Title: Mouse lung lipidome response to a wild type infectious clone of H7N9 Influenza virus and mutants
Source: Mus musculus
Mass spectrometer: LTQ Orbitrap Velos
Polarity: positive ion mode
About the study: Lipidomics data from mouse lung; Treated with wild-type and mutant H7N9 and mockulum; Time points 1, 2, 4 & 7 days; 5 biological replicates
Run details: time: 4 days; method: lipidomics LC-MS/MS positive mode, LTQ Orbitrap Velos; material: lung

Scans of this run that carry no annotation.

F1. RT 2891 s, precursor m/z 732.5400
(184.001,100)
(184.988,23)
(185.987,10)

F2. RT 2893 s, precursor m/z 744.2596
(183.929,13)
(281.012,10)
(297.037,9)
(355.047,23)
(371.029,26)
(429.056,100)
(445.169,42)
(603.622,10)
(619.521,19)
(620.553,14)
(667.087,40)
(681.256,33)
(684.542,13)
(726.686,15)

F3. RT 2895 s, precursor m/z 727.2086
(184.009,25)
(339.323,6)
(398.390,9)
(543.584,14)
(544.590,17)
(629.584,29)
(664.541,8)
(667.472,100)
(668.487,79)
(669.505,6)
(681.692,9)
(682.563,44)
(708.572,6)
(709.676,16)

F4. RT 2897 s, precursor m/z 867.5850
(552.541,19)
(603.646,28)
(604.631,62)
(607.654,19)
(623.722,29)
(682.731,100)
(773.856,22)
(782.633,26)
(791.600,23)
(804.520,24)
(808.088,19)
(809.769,34)
(849.547,58)
(850.635,23)

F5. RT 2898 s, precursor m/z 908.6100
(258.118,10)
(283.078,8)
(355.111,5)
(429.131,8)
(431.170,5)
(603.573,100)
(627.612,4)
(649.594,27)
(651.588,26)
(807.706,12)
(848.485,6)
(850.691,6)
(890.796,8)
(891.757,6)

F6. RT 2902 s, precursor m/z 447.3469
(85.104,16)
(99.071,15)
(141.024,64)
(148.943,6)
(289.048,100)
(307.120,30)
(431.052,33)

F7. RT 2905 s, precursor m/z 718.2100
(184.033,100)
(184.854,6)
(357.118,6)
(373.157,10)
(375.246,4)
(429.087,6)
(430.236,4)
(431.126,11)
(445.262,4)
(447.160,8)
(619.730,4)
(669.178,19)
(683.210,9)
(700.608,10)

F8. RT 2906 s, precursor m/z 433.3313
(98.984,100)
(149.023,51)
(208.953,12)
(210.950,14)
(345.014,4)
(363.024,5)

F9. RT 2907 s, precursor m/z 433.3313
(99.102,14)
(127.064,56)
(141.042,56)
(148.963,15)
(275.149,85)
(289.079,100)
(293.174,25)
(307.234,24)
(318.954,5)
(320.951,40)
(322.943,30)
(345.022,10)
(388.304,5)
(415.379,11)

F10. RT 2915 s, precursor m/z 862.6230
(520.523,38)
(538.510,13)
(677.572,19)
(682.627,3)
(700.657,3)
(775.604,4)
(844.640,100)
(845.555,4)

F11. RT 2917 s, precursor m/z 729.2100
(183.999,100)
(184.996,9)
(588.547,8)
(631.546,5)
(666.671,5)
(669.559,21)
(670.458,5)
(683.604,13)
(684.620,14)
(710.711,7)
(711.592,16)
(712.514,4)

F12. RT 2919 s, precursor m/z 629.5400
(269.262,5)
(270.218,6)
(341.297,52)
(342.320,100)
(343.278,60)
(344.194,5)
(345.293,5)
(611.511,7)
(612.374,4)

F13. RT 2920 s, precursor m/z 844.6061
(184.073,11)
(198.974,8)
(252.269,13)
(264.269,100)
(282.279,12)
(341.305,10)
(502.497,4)
(504.514,7)
(520.509,8)
(627.534,9)

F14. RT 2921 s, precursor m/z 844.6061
(264.244,22)
(502.528,27)
(504.557,5)
(520.533,29)
(627.585,100)
(659.636,6)

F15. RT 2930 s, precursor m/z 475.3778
(85.082,24)
(99.067,38)
(113.077,22)
(141.091,57)
(155.061,35)
(169.093,37)
(289.096,100)
(303.085,59)
(307.220,37)
(317.162,69)
(321.199,23)
(335.211,23)
(419.278,13)
(457.440,17)

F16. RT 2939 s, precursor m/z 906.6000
(281.014,21)
(286.956,20)
(355.108,53)
(429.158,100)
(430.144,21)
(601.601,30)
(603.748,26)
(627.537,59)
(721.767,21)
(846.634,38)
(848.675,39)
(861.649,52)
(888.668,80)
(889.677,52)

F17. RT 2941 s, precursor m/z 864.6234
(184.055,13)
(560.317,22)
(563.128,15)
(568.448,14)
(679.575,100)
(763.676,14)
(779.593,59)
(783.801,11)
(801.457,19)
(805.568,16)
(806.670,18)
(819.408,13)
(832.524,12)
(846.671,37)

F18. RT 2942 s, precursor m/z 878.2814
(267.041,7)
(281.028,21)
(297.183,6)
(340.974,14)
(355.063,100)
(371.109,28)
(429.104,27)
(445.122,28)
(503.099,28)
(519.171,11)
(577.215,12)
(815.136,56)
(819.581,5)
(860.445,6)

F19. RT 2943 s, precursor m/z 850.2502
(120.966,22)
(124.037,7)
(167.965,6)
(184.073,50)
(222.014,100)
(223.017,14)
(224.017,8)
(231.778,7)
(355.069,12)
(629.540,10)
(650.523,8)
(651.523,9)
(730.654,7)
(832.823,6)

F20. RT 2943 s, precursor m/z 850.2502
(221.956,10)
(281.023,13)
(341.004,7)
(355.055,58)
(371.087,17)
(429.083,20)
(445.149,23)
(503.110,18)
(577.046,17)
(650.584,6)
(748.635,6)
(814.056,11)
(815.160,100)
(831.788,6)

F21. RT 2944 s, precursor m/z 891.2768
(184.073,33)
(605.893,91)
(627.599,43)
(628.646,100)
(705.654,45)
(804.694,54)
(809.995,37)
(827.913,46)
(832.643,81)
(833.723,57)
(858.594,30)
(859.592,30)
(872.962,81)
(873.838,86)

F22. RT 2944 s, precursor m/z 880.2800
(281.032,25)
(355.106,100)
(356.048,50)
(357.159,55)
(371.062,29)
(372.144,19)
(373.162,19)
(431.141,18)
(445.203,26)
(446.203,19)
(447.122,29)
(505.106,23)
(793.558,24)
(817.224,84)

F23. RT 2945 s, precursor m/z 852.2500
(355.067,27)
(356.071,10)
(357.062,15)
(371.123,10)
(429.196,6)
(431.140,7)
(445.128,6)
(446.178,7)
(447.128,10)
(503.154,6)
(505.146,9)
(579.177,7)
(793.606,9)
(817.110,100)

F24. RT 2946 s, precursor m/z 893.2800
(605.575,65)
(608.532,63)
(630.668,69)
(637.326,53)
(638.095,77)
(722.446,50)
(727.980,100)
(748.391,52)
(821.279,52)
(861.552,62)
(873.565,54)
(874.812,88)
(875.738,50)
(876.567,55)

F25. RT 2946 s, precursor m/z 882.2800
(281.133,15)
(283.064,21)
(355.175,49)
(356.125,30)
(357.085,74)
(358.100,39)
(359.220,18)
(371.219,13)
(373.116,36)
(431.117,21)
(447.185,29)
(505.164,18)
(507.250,13)
(819.178,100)

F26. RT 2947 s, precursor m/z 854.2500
(283.089,6)
(355.085,7)
(356.071,10)
(357.119,20)
(358.063,5)
(371.135,4)
(373.120,5)
(431.205,6)
(447.134,7)
(449.084,5)
(505.181,6)
(794.554,7)
(817.766,5)
(819.133,100)

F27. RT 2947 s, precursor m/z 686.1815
(125.000,5)
(149.045,13)
(184.073,75)
(207.031,7)
(223.064,75)
(225.043,71)
(266.999,12)
(281.051,77)
(285.010,72)
(299.062,100)
(341.018,21)
(355.070,76)
(359.029,32)
(429.090,6)

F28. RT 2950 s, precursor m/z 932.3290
(286.933,100)
(287.927,10)
(627.604,58)
(647.242,6)
(648.636,6)
(649.458,5)
(686.601,5)
(709.223,8)
(791.787,4)
(873.071,6)
(874.644,15)
(896.587,6)
(900.637,5)
(914.690,38)

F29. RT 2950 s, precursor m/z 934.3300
(286.980,45)
(628.656,17)
(629.651,100)
(630.626,10)
(673.664,11)
(674.657,35)
(692.576,19)
(776.737,16)
(779.859,10)
(794.767,11)
(876.515,18)
(884.641,12)
(891.153,10)
(916.883,40)

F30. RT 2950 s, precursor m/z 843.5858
(156.030,4)
(173.877,4)
(184.073,100)
(185.077,14)
(186.078,7)
(189.840,4)
(193.038,5)
(198.973,6)
(221.070,9)
(305.981,9)
(396.434,5)
(434.858,4)
(454.280,5)
(490.321,4)

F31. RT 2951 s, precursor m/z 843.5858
(184.064,28)
(583.568,29)
(644.653,13)
(651.682,37)
(658.624,79)
(725.646,35)
(744.748,13)
(759.703,18)
(783.600,46)
(784.513,20)
(785.612,17)
(807.557,20)
(825.663,100)
(826.621,20)

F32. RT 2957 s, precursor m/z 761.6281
(184.015,100)
(185.091,18)
(281.056,5)
(505.273,5)
(506.290,5)
(576.580,13)
(578.623,6)
(620.542,44)
(702.606,9)
(717.595,7)
(718.504,28)
(725.615,10)
(743.638,36)
(744.649,10)

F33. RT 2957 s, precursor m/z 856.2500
(184.004,12)
(356.133,1)
(357.049,3)
(358.078,2)
(359.079,2)
(373.194,1)
(433.165,1)
(447.166,1)
(769.591,3)
(820.186,2)
(821.183,15)
(837.718,1)
(838.732,2)
(856.261,100)

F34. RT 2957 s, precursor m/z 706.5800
(125.000,3)
(184.073,100)
(185.077,22)
(186.078,17)

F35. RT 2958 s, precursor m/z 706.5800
(183.990,100)
(184.981,30)
(185.953,28)
(186.949,4)
(688.543,17)

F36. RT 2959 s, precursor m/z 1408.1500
(703.610,58)
(704.610,100)
(705.605,53)
(718.621,4)
(719.698,4)
(886.695,28)
(887.703,70)
(888.678,56)

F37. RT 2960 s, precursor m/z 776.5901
(183.999,40)
(392.370,10)
(503.159,9)
(591.584,14)
(593.594,11)
(635.620,47)
(716.548,7)
(717.519,23)
(718.559,100)
(733.538,6)
(740.591,9)
(741.296,10)
(758.661,53)
(759.585,14)

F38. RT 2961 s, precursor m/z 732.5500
(184.040,100)
(185.008,15)
(186.012,5)
(472.067,6)
(520.548,5)
(521.403,6)
(702.804,5)
(703.630,4)
(723.229,14)

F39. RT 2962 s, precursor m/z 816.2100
(183.980,100)
(518.309,16)
(545.350,20)
(629.484,23)
(630.634,32)
(631.678,53)
(674.542,46)
(675.619,40)
(756.599,14)
(757.645,24)
(758.586,17)
(797.652,36)
(798.756,92)
(799.703,15)

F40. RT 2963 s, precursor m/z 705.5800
(125.000,3)
(184.073,100)
(185.077,27)
(186.078,12)

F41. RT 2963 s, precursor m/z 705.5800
(184.043,100)
(185.015,33)
(185.991,12)
(687.597,16)

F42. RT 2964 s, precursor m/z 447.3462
(99.106,16)
(141.117,76)
(149.003,6)
(289.099,100)
(289.776,4)
(307.191,30)
(429.380,3)
(431.139,21)

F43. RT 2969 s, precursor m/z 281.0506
(123.127,9)
(155.111,5)
(193.146,4)
(203.180,5)
(221.049,100)
(223.180,4)
(235.212,19)
(245.267,25)
(249.113,5)
(253.188,6)
(262.215,12)
(263.270,79)
(264.235,10)
(265.140,5)

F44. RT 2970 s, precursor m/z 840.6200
(183.999,19)
(570.473,4)
(653.563,4)
(654.647,4)
(655.622,100)
(781.594,7)
(782.623,28)
(821.863,3)
(822.691,9)

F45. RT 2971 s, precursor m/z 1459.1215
(703.646,54)
(717.739,3)
(756.621,81)
(770.626,8)
(939.698,100)

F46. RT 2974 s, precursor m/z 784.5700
(183.971,100)
(184.961,25)
(185.953,9)
(643.597,5)
(725.510,4)
(726.703,5)
(766.668,8)

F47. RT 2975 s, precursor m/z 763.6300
(183.981,57)
(184.967,10)
(577.597,9)
(578.564,85)
(580.501,6)
(621.667,11)
(622.575,100)
(703.593,8)
(704.532,12)
(705.631,9)
(719.578,3)
(733.787,12)
(745.644,40)
(746.622,6)

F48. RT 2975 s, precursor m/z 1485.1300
(703.611,50)
(704.645,7)
(717.734,4)
(780.607,5)
(781.640,10)
(782.610,75)
(796.647,9)
(963.750,4)
(964.712,12)
(965.684,100)
(966.496,4)

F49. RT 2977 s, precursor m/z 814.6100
(184.009,10)
(544.343,7)
(627.642,7)
(628.635,8)
(629.597,100)
(673.558,61)
(755.649,5)
(756.584,65)
(782.749,4)
(796.537,16)

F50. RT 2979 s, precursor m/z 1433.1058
(703.589,57)
(704.224,3)
(717.651,4)
(730.551,70)
(744.594,8)
(913.622,100)
(914.336,4)
(1081.373,4)
(1173.315,4)

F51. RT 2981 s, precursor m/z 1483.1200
(703.615,48)
(717.662,3)
(779.844,5)
(780.622,76)
(794.642,6)
(963.675,100)

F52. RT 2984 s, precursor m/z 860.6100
(258.114,19)
(603.666,35)
(633.630,13)
(653.665,14)
(675.589,100)
(759.670,15)
(773.539,34)
(778.635,13)
(800.640,16)
(801.714,12)
(824.552,15)
(841.792,12)
(842.671,89)
(843.705,24)

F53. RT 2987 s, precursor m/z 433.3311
(85.095,31)
(99.115,15)
(127.038,57)
(141.082,66)
(148.967,23)
(275.094,100)
(289.092,99)
(293.134,26)
(307.179,23)
(320.875,37)
(322.891,28)
(414.411,11)
(415.337,43)
(416.348,12)

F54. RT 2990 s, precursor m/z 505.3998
(402.445,6)
(415.228,8)
(427.266,11)
(429.441,9)
(431.242,8)
(433.370,6)
(446.544,8)
(453.428,7)
(460.375,25)
(461.369,10)
(469.370,6)
(487.365,100)
(488.330,36)
(496.062,6)

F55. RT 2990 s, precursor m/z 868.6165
(258.075,51)
(324.302,13)
(480.378,21)
(564.286,13)
(584.275,14)
(611.688,40)
(653.538,40)
(683.628,100)
(767.717,24)
(805.739,13)
(809.625,24)
(810.527,12)
(836.587,16)
(850.675,59)

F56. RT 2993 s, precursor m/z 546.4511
(447.378,100)
(465.322,4)
(483.373,18)
(486.323,5)
(487.374,5)
(488.288,4)
(501.456,11)
(510.684,3)
(511.616,4)
(528.550,65)
(529.563,68)

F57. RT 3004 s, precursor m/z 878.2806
(281.029,25)
(341.025,12)
(355.094,100)
(371.189,32)
(429.118,25)
(445.199,41)
(503.190,21)
(519.210,10)
(577.062,17)
(814.628,21)
(815.265,43)
(818.571,9)
(819.733,17)
(860.563,15)

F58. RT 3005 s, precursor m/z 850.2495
(281.013,9)
(355.059,49)
(371.199,18)
(429.133,17)
(445.132,21)
(503.164,20)
(512.395,7)
(519.230,10)
(577.129,14)
(665.625,11)
(813.894,8)
(815.168,100)
(831.628,10)
(832.758,24)

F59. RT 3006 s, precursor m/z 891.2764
(623.814,26)
(650.554,25)
(705.596,37)
(706.624,58)
(707.607,32)
(728.649,61)
(804.490,38)
(809.691,34)
(827.835,27)
(831.713,36)
(832.695,29)
(859.654,42)
(872.785,46)
(873.724,100)

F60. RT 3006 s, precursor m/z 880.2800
(281.101,31)
(355.051,89)
(356.111,45)
(357.028,68)
(371.102,40)
(373.212,34)
(431.114,30)
(504.075,26)
(505.152,27)
(636.663,59)
(793.645,47)
(817.062,100)
(820.762,21)
(862.640,40)

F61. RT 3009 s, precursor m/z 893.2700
(564.321,39)
(630.760,51)
(633.519,40)
(638.101,55)
(707.413,41)
(708.708,94)
(728.046,41)
(792.562,71)
(794.757,49)
(829.959,82)
(833.685,38)
(834.590,48)
(874.819,98)
(875.640,100)

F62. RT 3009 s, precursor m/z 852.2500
(184.096,12)
(297.085,8)
(355.175,21)
(356.071,11)
(357.086,29)
(373.115,11)
(431.102,8)
(505.261,10)
(602.436,8)
(667.505,15)
(793.604,29)
(816.310,21)
(817.252,100)
(834.731,15)

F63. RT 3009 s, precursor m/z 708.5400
(125.000,8)
(184.073,100)
(185.077,27)
(186.078,12)

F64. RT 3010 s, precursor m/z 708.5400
(183.973,100)
(184.974,32)
(185.984,14)
(663.516,3)

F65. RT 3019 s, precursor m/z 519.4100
(184.040,7)
(253.217,4)
(280.217,9)
(281.100,11)
(414.997,7)
(456.386,5)
(459.332,10)
(460.315,5)
(462.314,5)
(474.430,16)
(477.437,4)
(501.468,50)
(502.516,100)
(503.200,14)

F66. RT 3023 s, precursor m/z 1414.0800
(706.594,61)
(707.577,100)
(708.558,62)
(720.617,8)
(721.591,15)
(722.621,9)
(889.711,3)
(890.661,6)
(891.694,5)
(1355.187,6)

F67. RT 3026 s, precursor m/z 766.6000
(184.013,74)
(364.380,7)
(496.389,38)
(583.545,19)
(623.678,6)
(624.597,6)
(625.583,76)
(661.607,13)
(707.507,93)
(708.593,21)
(721.509,100)
(734.617,10)
(748.572,12)
(749.587,7)

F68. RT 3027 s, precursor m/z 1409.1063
(703.600,55)
(706.546,66)
(717.657,5)
(720.593,7)
(889.632,100)

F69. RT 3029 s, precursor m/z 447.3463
(141.058,68)
(148.971,6)
(289.060,100)
(307.151,30)
(429.298,18)
(430.289,5)
(431.097,3)

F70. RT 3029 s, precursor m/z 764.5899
(95.086,4)
(184.073,100)
(185.077,11)
(566.055,3)
(624.508,17)

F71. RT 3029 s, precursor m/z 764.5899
(183.986,12)
(623.527,10)
(624.524,100)
(706.537,7)
(707.565,72)
(747.593,4)

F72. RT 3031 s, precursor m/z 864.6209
(355.123,10)
(540.660,100)
(563.109,20)
(579.255,11)
(679.618,94)
(702.681,12)
(728.489,44)
(785.215,10)
(801.132,31)
(802.092,19)
(804.572,17)
(805.500,18)
(806.681,75)
(846.703,56)

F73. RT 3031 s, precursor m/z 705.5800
(184.022,100)
(185.042,9)
(186.054,15)
(687.647,15)

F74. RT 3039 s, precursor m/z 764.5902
(184.048,12)
(579.546,5)
(623.563,93)
(624.218,5)
(705.591,3)
(706.606,100)
(707.479,4)
(746.662,6)

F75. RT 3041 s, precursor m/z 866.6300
(184.051,18)
(681.711,100)
(683.669,22)
(729.401,9)
(730.697,12)
(749.333,12)
(803.500,19)
(806.647,21)
(807.574,36)
(808.624,61)
(822.562,10)
(828.686,13)
(848.755,90)
(849.622,10)

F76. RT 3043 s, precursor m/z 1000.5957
(267.094,15)
(393.169,15)
(478.490,19)
(580.369,20)
(758.673,19)
(806.749,75)
(816.514,24)
(824.722,24)
(854.646,20)
(941.732,32)
(967.112,17)
(968.791,39)
(982.692,100)
(983.322,19)

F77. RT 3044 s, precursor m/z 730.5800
(184.056,100)
(185.045,11)
(547.527,4)
(670.767,7)
(671.553,33)
(712.598,11)

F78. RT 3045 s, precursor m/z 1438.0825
(706.572,92)
(720.572,13)
(732.587,100)
(746.602,14)
(889.620,5)
(915.645,6)
(1379.096,6)

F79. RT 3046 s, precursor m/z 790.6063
(184.012,8)
(605.624,100)
(649.549,96)
(732.620,17)
(772.580,4)

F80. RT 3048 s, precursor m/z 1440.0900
(706.600,64)
(707.585,92)
(708.605,55)
(720.623,7)
(721.588,11)
(722.721,9)
(732.593,57)
(733.616,100)
(734.630,71)
(746.653,7)
(747.605,16)
(748.709,12)
(916.721,8)
(1381.042,9)

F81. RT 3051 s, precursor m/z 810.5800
(184.008,100)
(184.998,38)
(186.008,28)
(187.024,6)
(669.600,6)
(728.602,9)
(751.595,3)
(792.658,4)

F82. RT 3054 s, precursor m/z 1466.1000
(732.583,61)
(733.582,100)
(734.569,55)
(746.619,9)
(747.607,14)
(748.591,9)
(916.705,6)
(917.666,4)
(1407.103,6)

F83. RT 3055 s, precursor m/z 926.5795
(303.960,8)
(478.329,11)
(479.366,10)
(480.454,8)
(550.316,18)
(666.568,9)
(826.718,8)
(844.795,11)
(866.555,23)
(867.586,32)
(868.536,8)
(890.776,21)
(908.576,100)
(909.509,11)

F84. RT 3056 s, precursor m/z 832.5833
(183.957,100)
(355.024,8)
(647.528,7)
(771.609,8)
(772.496,33)
(773.552,9)
(814.467,14)

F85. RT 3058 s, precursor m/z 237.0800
(116.968,86)
(134.979,11)
(195.036,100)
(237.082,9)

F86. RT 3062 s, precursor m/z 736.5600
(184.073,100)
(185.077,30)
(186.078,35)
(187.081,6)

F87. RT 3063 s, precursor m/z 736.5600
(183.989,100)
(184.972,45)
(185.988,43)
(186.958,10)
(677.480,7)
(718.463,3)

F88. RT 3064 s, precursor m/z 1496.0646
(732.666,69)
(733.589,73)
(746.640,22)
(747.681,18)
(748.667,40)
(749.697,25)
(764.663,80)
(765.593,78)
(778.645,14)
(779.670,26)
(791.714,13)
(1130.265,30)
(1131.146,100)
(1438.035,22)

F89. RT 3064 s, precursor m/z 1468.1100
(125.000,4)
(184.073,100)
(185.077,21)
(186.078,11)

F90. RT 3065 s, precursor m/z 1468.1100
(732.663,28)
(733.620,70)
(734.610,100)
(735.608,79)
(736.598,24)
(746.659,4)
(747.654,11)
(748.642,15)
(749.614,11)
(750.722,5)
(917.776,6)
(918.686,7)
(1409.110,8)

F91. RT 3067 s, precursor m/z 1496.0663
(476.361,15)
(732.675,72)
(748.646,54)
(761.747,12)
(762.729,23)
(763.800,18)
(764.637,100)
(778.669,28)
(897.742,18)
(973.992,18)
(1129.589,54)
(1130.794,53)
(1131.652,35)
(1478.120,29)
